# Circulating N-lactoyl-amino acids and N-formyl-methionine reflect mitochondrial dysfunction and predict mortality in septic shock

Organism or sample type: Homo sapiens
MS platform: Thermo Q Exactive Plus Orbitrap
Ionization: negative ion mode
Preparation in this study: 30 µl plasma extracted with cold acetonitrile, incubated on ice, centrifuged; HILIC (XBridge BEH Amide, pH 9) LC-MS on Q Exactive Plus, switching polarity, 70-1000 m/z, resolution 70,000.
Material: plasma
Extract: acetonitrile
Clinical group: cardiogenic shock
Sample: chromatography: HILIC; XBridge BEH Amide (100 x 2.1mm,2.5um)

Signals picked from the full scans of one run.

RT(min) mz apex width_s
4.86 489.059 7.7e4 5
4.86 115.004 6.2e4 16
4.86 181.060 5.7e4 6
4.86 484.124 5.7e4 8
4.86 416.083 4.5e4 5
4.88 79.957 8.7e5 3
4.88 103.004 8.5e5 13
4.88 210.088 8.0e5 5
4.88 135.012 6.1e5 5
4.88 198.075 3.1e5 6
4.88 455.131 2.5e5 5
4.88 104.036 1.9e5 6
4.88 291.109 1.6e5 5
4.88 723.115 1.3e5 4
4.88 129.032 1.2e5 6
4.88 84.046 1.1e5 6
4.88 245.971 8.3e4 5
4.88 440.101 8.2e4 7
4.88 132.868 7.3e4 9
4.88 279.233 4.6e4 47
4.88 119.045 3.5e4 8
4.90 307.047 4.0e5 6
4.90 134.895 2.9e5 6
4.90 499.051 2.7e5 5
4.90 227.961 2.5e5 6
4.90 521.033 2.1e5 5
4.90 251.018 2.1e5 5
4.90 174.077 1.5e5 9
4.90 116.113 1.4e5 7
4.90 189.040 1.2e5 7
4.90 275.032 1.1e5 5
4.90 136.892 9.7e4 5
4.90 116.029 9.4e4 7
4.90 176.002 7.7e4 6
4.90 81.953 7.3e4 5
4.90 345.097 6.8e4 5
4.90 316.045 4.7e4 13
4.92 281.067 5.1e5 7
4.92 329.029 3.5e5 8
4.92 418.001 2.0e5 5
